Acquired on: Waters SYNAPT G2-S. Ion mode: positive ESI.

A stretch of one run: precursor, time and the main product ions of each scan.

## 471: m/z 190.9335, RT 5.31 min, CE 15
112.968	100
107.962	84
149.907	72
151.053	37
109.958	35

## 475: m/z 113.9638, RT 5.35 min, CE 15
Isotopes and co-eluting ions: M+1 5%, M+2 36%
69.983	100
101.074	65
106.143	57
75.037	54
99.899	53
58.978	51
106.876	49
106.982	49
56.902	31
101.853	31
50.081	26
84.995	26
93.927	26

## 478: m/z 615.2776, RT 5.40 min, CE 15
138.066	100
284.123	98
175.073	94
381.173	92
556.698	90
502.217	88
455.729	84
283.094	80
199.997	78
591.229	75
400.375	73
485.063	73
125.026	69
141.067	63
284.075	63
180.872	59
555.559	59
493.209	55
84.043	51
337.017	51
460.763	51
305.175	49
401.902	47
353.059	45
526.698	41
436.171	39
582.246	39
419.221	37

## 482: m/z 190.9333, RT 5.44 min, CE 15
107.051	100
148.112	89
168.930	53
132.905	49
135.043	45
135.091	45
151.052	42
124.964	36
155.200	36
167.873	34
132.100	30
85.111	26

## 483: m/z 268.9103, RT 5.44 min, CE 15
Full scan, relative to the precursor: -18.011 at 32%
100.955	100
200.887	72
84.958	45
148.924	42
128.873	39
129.069	39
115.053	33
149.905	29
200.946	28
158.895	27
150.915	26
172.036	26
134.162	25
178.893	24
192.909	24
184.942	23
262.929	22
205.896	21
212.876	21
166.931	19
169.112	19
219.020	19
228.890	19
120.093	18
98.960	17
155.139	17
189.864	17
191.929	16

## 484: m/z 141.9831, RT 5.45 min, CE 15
103.956	100
90.269	69
100.957	50
127.898	43

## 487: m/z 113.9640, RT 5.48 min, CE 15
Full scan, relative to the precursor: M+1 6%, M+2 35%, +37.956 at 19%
82.043	100
91.030	47
89.073	43
81.026	39
110.899	33
81.917	21
58.006	20
110.037	18
57.005	17
86.092	17

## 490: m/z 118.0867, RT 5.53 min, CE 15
118.087	100

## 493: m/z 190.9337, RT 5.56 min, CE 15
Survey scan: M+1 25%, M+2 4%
137.985	100
138.086	87
125.972	77
107.052	74
107.048	74
123.943	64
76.931	60
167.995	58
83.120	55
102.114	53
172.081	53
60.031	50
123.085	47
77.038	45
128.956	45
173.059	45
77.945	43
138.128	42
69.945	41
84.043	38
128.911	36
142.827	36
72.937	34
124.152	32
136.129	30
50.903	28
60.989	28
112.964	28

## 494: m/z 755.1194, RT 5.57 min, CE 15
682.693	100
698.668	100
695.851	91
384.158	86
729.117	83
83.061	79
748.019	61
483.210	57
274.159	56
130.060	56
651.030	52
498.242	47
737.832	45
253.136	44
207.087	43
532.189	43
751.960	43
134.041	43
255.107	42
733.322	40
429.224	39
291.231	38
598.286	38
383.139	36
538.232	36
613.532	36
655.339	36
426.197	35

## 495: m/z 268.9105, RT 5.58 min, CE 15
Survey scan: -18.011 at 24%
196.890	100
186.925	74
147.010	60
216.942	55
210.883	50
212.076	50
130.016	49
201.868	47
156.067	42
132.906	42
182.937	41
186.891	41
120.953	37
141.863	37
112.917	37
208.865	36
255.144	33
198.931	31
155.018	29
128.873	27
204.835	27
117.056	24
145.952	24
176.898	24
184.898	24
240.200	23
205.845	22
139.860	19

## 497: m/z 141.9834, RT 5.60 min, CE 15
55.361	100
100.955	40
98.161	33
128.065	33

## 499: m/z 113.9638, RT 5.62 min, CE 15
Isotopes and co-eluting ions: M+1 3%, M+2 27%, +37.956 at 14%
87.075	100
90.019	90
85.120	85
86.071	78
79.891	71
87.086	46
60.927	35
93.078	34

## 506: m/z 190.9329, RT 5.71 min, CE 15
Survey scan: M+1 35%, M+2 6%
132.905	100
107.050	83
148.086	83
150.041	60
85.977	32
79.054	32
135.048	28
132.900	23

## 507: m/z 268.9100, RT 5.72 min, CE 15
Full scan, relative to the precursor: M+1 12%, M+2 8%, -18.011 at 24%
156.978	100
192.872	79
193.869	77
148.924	71
211.065	69
225.080	67
172.075	64
201.855	62
96.924	58
134.909	58
150.916	58
266.789	56
236.850	54
265.122	54
226.920	52
155.859	50
171.082	46
264.803	44
229.932	42
171.856	40
231.845	40
243.804	40
128.899	39
132.903	35
133.101	35
122.882	33
188.921	33
112.990	31

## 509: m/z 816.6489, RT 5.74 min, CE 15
802.777	100
796.608	82
711.719	67
728.618	61
458.546	51
807.655	51
516.919	49
726.796	41
578.608	40
770.744	40
586.228	38
474.756	37
798.393	36
800.561	36
802.017	36
772.818	34
667.806	31
225.123	30
484.660	30
110.070	29
261.158	29
454.190	29
659.331	29
606.923	28
646.579	28
185.090	25
346.147	25
665.862	25

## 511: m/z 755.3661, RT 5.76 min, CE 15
699.371	100
695.659	62
442.321	59
749.393	59
668.352	58
120.085	56
67.090	56
109.941	51
384.233	50
533.764	50
510.463	49
120.080	43
239.115	42
337.745	42
86.099	42
182.988	41
569.553	41
462.702	40
726.763	40
743.983	40
96.044	40
699.707	39
291.682	38
424.038	38
698.591	38
378.984	38
656.344	38
93.092	36

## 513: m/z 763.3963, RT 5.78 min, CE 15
763.396	100
237.135	48
659.334	39
759.153	28
350.216	25
660.344	23
110.072	22
659.346	19
722.033	17
758.895	16
758.641	15
129.102	15
111.083	14
685.936	14
752.105	14
758.932	13
746.317	13
345.218	13
84.081	12
733.606	12
530.247	11
673.061	11
729.278	11
639.664	10
186.119	10
518.762	9
755.386	9
596.314	9

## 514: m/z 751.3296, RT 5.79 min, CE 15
751.339	100
661.654	52
638.813	47
749.380	33
510.278	31
566.672	31
594.860	28
702.339	25
326.181	24
98.026	23
410.333	20
231.164	19
495.444	18
648.249	18
694.884	18
180.150	17
581.476	17
85.048	17
673.785	17
711.429	17
662.348	16
734.694	16
181.059	16
610.660	16
650.755	16
369.183	15
446.173	15
717.561	15

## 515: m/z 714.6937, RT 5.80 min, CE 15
159.092	100
693.030	91
86.095	87
693.391	83
231.127	77
487.244	77
461.743	76
552.962	69
708.992	69
584.698	63
706.863	60
437.755	58
694.363	57
193.097	56
629.301	56
129.101	53
110.070	47
82.065	42
687.334	42
705.555	42
113.091	40
688.354	40
698.350	40
709.348	40
195.110	39
167.080	39
272.092	39
393.188	38

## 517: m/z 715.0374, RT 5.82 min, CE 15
715.036	100
696.353	29
666.856	25
625.439	24
129.100	22
704.548	20
709.036	20
682.695	19
700.237	19
672.327	17
697.949	16
84.080	15
137.065	15
690.828	14
689.347	14
708.930	14
674.856	14
696.007	13
634.825	13
635.827	13
689.080	13
635.082	12
86.096	12
378.018	12
675.108	12
574.981	11
701.593	11
380.376	11

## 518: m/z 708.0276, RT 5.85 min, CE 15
618.875	100
616.656	76
695.917	63
416.159	62
650.378	62
567.036	55
514.357	53
275.338	50
287.113	47
696.331	42
302.161	41
375.957	41
702.833	40
90.026	39
169.131	39
233.163	39
478.157	39
320.134	38
641.830	38
495.116	36
113.105	35
178.099	35
505.231	33
507.006	33
531.914	33
642.071	32
577.770	31
695.339	31

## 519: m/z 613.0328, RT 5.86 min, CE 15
130.067	100
450.696	88
310.161	75
457.251	72
449.004	62
148.039	54
284.029	50
582.683	50
144.083	44
229.118	44
418.177	44
463.003	44
526.717	40
365.786	39
384.826	38
240.137	36
537.639	35
542.266	35
425.037	33
253.083	33
443.771	32
473.069	32
488.051	32
605.277	31
380.704	29
382.793	29
304.716	28
436.773	28

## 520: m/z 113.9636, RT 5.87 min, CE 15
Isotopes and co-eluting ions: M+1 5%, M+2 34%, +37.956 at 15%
102.956	100

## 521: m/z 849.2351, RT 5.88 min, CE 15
771.755	100
350.113	64
640.034	53
564.252	46
690.587	46
719.180	44
404.963	42
592.861	42
808.354	41
369.122	39
517.294	38
829.436	35
516.253	34
654.653	34
422.284	34
453.747	34
537.291	34
738.026	33
375.193	31
807.241	31
817.145	31
430.757	28
597.306	28
836.232	28
258.146	28
521.222	27
630.479	27
691.207	27

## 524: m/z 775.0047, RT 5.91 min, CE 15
110.072	100
740.630	85
775.010	85
694.359	79
712.372	77
712.120	67
771.386	64
711.861	62
722.633	54
86.097	50
120.082	50
473.566	46
84.081	46
712.879	43
551.319	43
419.428	42
762.422	42
687.611	41
694.108	41
664.933	38
129.103	38
665.085	37
707.616	37
723.125	37
413.878	36
748.877	36
754.585	36
351.676	35

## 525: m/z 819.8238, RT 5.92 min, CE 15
811.249	100
221.128	89
84.081	87
810.963	87
817.821	87
817.391	83
808.533	78
232.139	74
807.391	73
795.646	71
800.667	71
110.071	69
819.823	63
818.104	58
710.340	58
818.274	58
129.100	56
243.256	55
469.243	54
812.888	50
814.932	49
817.696	48
130.086	46
648.938	45
814.407	44
708.616	43
368.167	42
810.403	42

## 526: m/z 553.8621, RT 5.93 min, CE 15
514.060	100
548.568	62
414.154	56
110.069	51
507.254	50
474.572	48
120.082	46
115.053	44
165.063	37
384.210	36
546.687	35
475.022	34
534.185	33
511.900	32
493.356	30
546.496	29
232.112	28
448.338	26
539.635	25
91.053	25
219.118	25
367.243	25
173.922	24
314.226	24
354.260	24
459.408	24
354.694	23
195.138	21

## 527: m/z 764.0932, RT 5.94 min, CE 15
544.505	100
540.751	84
464.249	75
749.406	75
506.846	74
759.360	74
455.711	73
731.857	73
732.767	66
103.055	63
753.086	63
84.079	60
748.324	57
169.075	56
691.618	56
757.691	56
168.113	54
748.674	53
429.146	51
460.044	51
644.396	51
84.046	49
713.079	47
426.185	45
553.735	45
561.774	45
760.582	45
120.044	43

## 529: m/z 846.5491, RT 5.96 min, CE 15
846.556	100
129.102	27
232.141	27
84.081	21
844.401	19
836.899	19
844.127	18
120.081	16
844.982	15
838.118	15
838.253	14
828.106	12
130.086	12
837.972	12
86.097	11
843.826	11
812.968	10
843.372	10
828.691	10
835.206	10
157.098	10
844.548	9
185.165	9
136.077	9
841.247	9
842.970	9
590.201	8
844.872	8
